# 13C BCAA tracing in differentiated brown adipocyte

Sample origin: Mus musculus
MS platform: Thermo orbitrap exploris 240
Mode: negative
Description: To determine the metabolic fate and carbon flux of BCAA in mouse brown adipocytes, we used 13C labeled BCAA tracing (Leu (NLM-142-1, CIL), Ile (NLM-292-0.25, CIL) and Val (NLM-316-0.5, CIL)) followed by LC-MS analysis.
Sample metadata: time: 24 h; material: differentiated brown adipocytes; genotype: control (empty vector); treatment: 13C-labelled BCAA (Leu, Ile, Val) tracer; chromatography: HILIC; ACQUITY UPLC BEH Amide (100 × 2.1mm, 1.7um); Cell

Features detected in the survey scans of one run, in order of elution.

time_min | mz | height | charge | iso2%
2.70 | 136.0882 | 3.9e5 | - | -
2.70 | 79.9573 | 3.6e5 | - | -
2.70 | 322.9789 | 1.9e5 | - | -
2.70 | 276.9807 | 1.5e5 | - | -
2.70 | 87.0295 | 1.5e5 | - | -
2.70 | 93.9729 | 1.3e5 | - | -
2.70 | 344.0191 | 1.0e5 | - | -
2.70 | 243.0762 | 1.0e5 | - | -
2.70 | 408.8931 | 9.9e4 | - | -
2.70 | 224.9601 | 8.8e4 | - | -
2.70 | 113.0074 | 8.8e4 | - | -
2.71 | 307.0050 | 8.4e5 | - | -
2.71 | 139.9825 | 7.3e5 | - | -
2.71 | 223.0824 | 5.7e5 | - | -
2.71 | 171.0430 | 2.8e5 | - | -
2.71 | 383.9398 | 1.3e5 | - | -
2.71 | 87.0300 | 1.1e5 | - | -
2.71 | 173.0400 | 1.0e5 | - | -
2.71 | 305.9435 | 8.8e4 | - | -
2.71 | 300.9585 | 8.6e4 | - | -
2.71 | 86.9962 | 8.1e4 | - | -
2.71 | 87.0232 | 7.6e4 | - | -
2.73 | 180.0336 | 9.3e5 | - | -
2.73 | 498.2897 | 4.0e5 | 1 | -
2.73 | 357.9824 | 2.3e5 | - | -
2.73 | 135.0452 | 1.8e5 | - | -
2.73 | 215.0328 | 1.6e5 | - | -
2.73 | 187.9605 | 1.4e5 | - | -
2.73 | 139.9910 | 1.4e5 | - | -
2.73 | 137.9823 | 7.9e4 | - | -
2.73 | 248.0800 | 7.5e4 | - | -
2.74 | 105.0194 | 2.7e5 | - | -
2.74 | 267.0723 | 2.5e5 | - | -
2.74 | 86.0249 | 2.4e5 | - | -
2.74 | 280.9231 | 1.3e5 | - | -
2.74 | 199.0110 | 9.3e4 | - | -
2.74 | 249.0629 | 7.7e4 | - | -
2.76 | 112.0041 | 4.6e5 | - | -
2.76 | 239.0773 | 2.5e5 | - | -
2.76 | 237.0553 | 2.4e5 | - | -
2.76 | 202.0923 | 1.5e5 | - | -
2.76 | 510.2922 | 1.3e5 | - | -
2.76 | 391.9822 | 9.1e4 | - | -
2.76 | 134.0471 | 9.0e4 | - | -
2.77 | 165.0782 | 2.5e5 | - | -
2.77 | 263.9587 | 1.8e5 | - | -
2.77 | 137.9832 | 1.3e5 | - | -
2.77 | 285.1193 | 1.1e5 | - | -
2.77 | 160.9413 | 9.0e4 | - | -
2.77 | 335.0875 | 7.5e4 | - | -
2.79 | 171.9864 | 1.1e6 | - | -
2.79 | 177.0227 | 3.6e5 | - | -
2.79 | 127.0168 | 1.2e5 | - | -
2.79 | 275.0458 | 8.3e4 | - | -
2.79 | 86.9864 | 7.5e4 | - | -
2.80 | 467.9807 | 9.4e4 | - | -
2.80 | 341.0404 | 8.9e4 | - | -
2.82 | 112.9857 | 1.1e6 | - | -
2.82 | 176.0023 | 5.6e5 | - | -
2.82 | 114.9948 | 2.9e5 | - | -
2.82 | 225.0436 | 1.4e5 | - | -
2.82 | 253.0315 | 1.0e5 | - | -
2.83 | 509.2887 | 3.9e5 | - | -
2.83 | 86.9979 | 1.3e5 | - | -
2.83 | 86.9998 | 1.2e5 | - | -
2.83 | 373.9562 | 7.7e4 | - | -
2.84 | 114.0197 | 3.0e5 | - | -
2.84 | 80.9652 | 2.2e5 | - | -
2.84 | 285.0105 | 1.5e5 | - | -
2.84 | 137.9903 | 1.2e5 | - | -
2.84 | 257.0155 | 1.1e5 | - | -
2.84 | 392.9190 | 9.3e4 | - | -
2.84 | 307.0674 | 7.6e4 | - | -
2.86 | 294.0833 | 8.5e5 | 1 | -
2.86 | 147.0663 | 1.9e5 | - | -
2.86 | 345.0605 | 1.1e5 | - | -
2.87 | 202.0727 | 7.3e5 | - | -
2.87 | 237.0617 | 5.6e5 | 1 | -
2.87 | 269.0628 | 4.9e5 | - | -
2.87 | 144.9674 | 4.5e5 | - | -
2.87 | 242.0438 | 4.2e5 | - | -
2.87 | 244.9981 | 2.3e5 | - | -
2.87 | 240.0362 | 2.2e5 | - | -
2.87 | 254.9654 | 1.6e5 | - | -
2.87 | 244.0408 | 1.6e5 | - | -
2.87 | 272.9931 | 1.4e5 | - | -
2.87 | 161.0455 | 1.1e5 | - | -
2.87 | 483.2731 | 8.1e4 | - | -
2.87 | 282.0468 | 7.8e4 | - | -
2.89 | 171.9864 | 1.0e6 | - | -
2.89 | 195.0875 | 7.0e5 | - | -
2.89 | 323.1074 | 2.5e5 | - | -
2.89 | 279.0100 | 1.7e5 | - | -
2.89 | 184.9858 | 1.1e5 | - | -
2.89 | 96.0091 | 8.9e4 | - | -
2.90 | 307.0299 | 1.9e5 | - | -
2.90 | 229.0204 | 1.7e5 | - | -
2.92 | 333.0918 | 1.1e6 | 1 | -
2.92 | 202.0546 | 8.6e4 | - | -
2.93 | 163.0612 | 9.3e5 | - | -
2.93 | 113.9914 | 4.5e5 | - | -
2.93 | 481.2574 | 2.9e5 | 1 | -
2.93 | 212.0412 | 1.1e5 | - | -
2.93 | 187.0194 | 1.1e5 | - | -
2.93 | 130.0147 | 8.7e4 | - | -
2.93 | 143.0714 | 8.2e4 | - | -
2.95 | 133.0781 | 1.1e6 | - | -
2.95 | 283.1037 | 9.7e5 | 1 | -
2.95 | 115.0037 | 5.9e5 | - | -
2.95 | 119.9470 | 4.2e5 | - | -
2.95 | 219.0947 | 2.0e5 | - | -
2.95 | 315.1394 | 1.8e5 | - | -
2.95 | 333.1866 | 1.4e5 | - | -
2.95 | 90.0826 | 1.2e5 | - | -
2.95 | 279.0348 | 9.3e4 | - | -
2.95 | 154.0258 | 9.2e4 | - | -
2.95 | 358.0072 | 8.3e4 | - | -
2.96 | 177.0405 | 6.8e5 | 1 | -
2.96 | 172.9579 | 4.1e5 | - | -
2.96 | 345.0935 | 3.3e5 | 1 | -
2.96 | 258.0830 | 1.7e5 | - | -
2.96 | 251.0151 | 1.4e5 | - | -
2.96 | 134.0473 | 1.2e5 | - | -
2.96 | 251.0774 | 1.2e5 | - | -
2.96 | 165.0054 | 1.1e5 | - | -
2.98 | 149.0278 | 7.0e5 | 1 | -
2.98 | 282.0094 | 2.7e5 | - | -
2.98 | 241.0930 | 1.7e5 | - | -
2.98 | 238.0934 | 1.2e5 | - | -
2.98 | 198.0288 | 9.6e4 | - | -
2.98 | 193.0256 | 8.5e4 | - | -
2.98 | 339.0805 | 8.2e4 | - | -
2.99 | 127.0013 | 1.5e5 | - | -
2.99 | 356.1032 | 1.3e5 | - | -
2.99 | 163.0401 | 1.0e5 | - | -
2.99 | 173.0819 | 8.9e4 | - | -
3.00 | 117.0194 | 6.3e5 | - | -
3.00 | 73.0295 | 4.1e5 | - | -
3.00 | 84.0091 | 2.5e5 | - | -
3.00 | 332.1467 | 1.6e5 | - | -
3.00 | 239.9702 | 1.0e5 | - | -
3.02 | 257.0781 | 1.2e6 | - | -
3.02 | 320.0738 | 8.7e5 | 1 | -
3.02 | 177.0405 | 7.7e5 | - | -
3.02 | 293.0549 | 4.9e5 | 1 | 31
3.02 | 75.0362 | 1.8e5 | - | -
3.03 | 232.0706 | 1.6e5 | - | -
3.05 | 99.0088 | 4.5e5 | - | -
3.05 | 91.0400 | 2.2e5 | - | -
3.05 | 199.0381 | 2.2e5 | - | -
3.05 | 318.1675 | 1.9e5 | - | -
3.05 | 207.0500 | 1.6e5 | - | -
3.05 | 166.0146 | 1.2e5 | - | -
3.05 | 201.0349 | 9.5e4 | - | -
3.05 | 199.0590 | 8.2e4 | - | -
3.06 | 204.0755 | 5.0e5 | - | -
3.06 | 121.0692 | 4.2e5 | - | -
3.06 | 300.1205 | 2.9e5 | - | -
3.06 | 310.1161 | 1.4e5 | - | -
3.06 | 365.1173 | 1.0e5 | - | -
3.06 | 218.0066 | 8.8e4 | - | -
3.07 | 254.9612 | 1.4e5 | - | -
3.07 | 180.0309 | 1.2e5 | - | -
3.07 | 286.0700 | 1.1e5 | - | -
3.07 | 122.0756 | 8.7e4 | - | -
3.09 | 159.0299 | 6.3e5 | - | -
3.09 | 129.0194 | 1.8e5 | - | -
3.09 | 158.0611 | 1.4e5 | - | -
3.09 | 169.0619 | 1.4e5 | - | -
3.09 | 281.0893 | 1.1e5 | - | -
3.09 | 72.0091 | 1.0e5 | - | -
3.09 | 235.1817 | 9.1e4 | - | -
3.09 | 503.2073 | 8.8e4 | - | -
3.09 | 310.9023 | 7.5e4 | - | -
3.10 | 156.9909 | 3.6e5 | - | -
3.10 | 287.0862 | 3.2e5 | 1 | -
3.10 | 71.0139 | 2.7e5 | - | -
3.10 | 223.0201 | 2.2e5 | - | -
3.10 | 106.0411 | 2.1e5 | - | -
3.10 | 190.0180 | 1.8e5 | - | -
3.10 | 267.1086 | 1.3e5 | - | -
3.10 | 243.0962 | 1.1e5 | - | -
3.10 | 101.9809 | 8.0e4 | - | -
3.11 | 300.0397 | 4.1e5 | 1 | -
3.11 | 113.0245 | 1.7e5 | - | -
3.11 | 232.9791 | 9.4e4 | - | -
3.11 | 186.0520 | 7.7e4 | - | -
3.13 | 149.0456 | 5.0e5 | 1 | -
3.13 | 179.0381 | 3.6e5 | - | -
3.13 | 389.1150 | 2.9e5 | 1 | -
3.13 | 131.0350 | 2.3e5 | - | -
3.13 | 392.0895 | 2.0e5 | 1 | -
3.13 | 485.1601 | 1.6e5 | 1 | -
3.13 | 109.0408 | 1.0e5 | - | -
3.13 | 341.1098 | 8.3e4 | - | -
3.13 | 156.0051 | 7.5e4 | - | -
3.14 | 370.1075 | 7.3e5 | 1 | 5
3.14 | 172.9579 | 6.2e5 | - | -
3.14 | 209.0667 | 3.9e5 | 1 | -
3.14 | 119.0170 | 2.2e5 | - | -
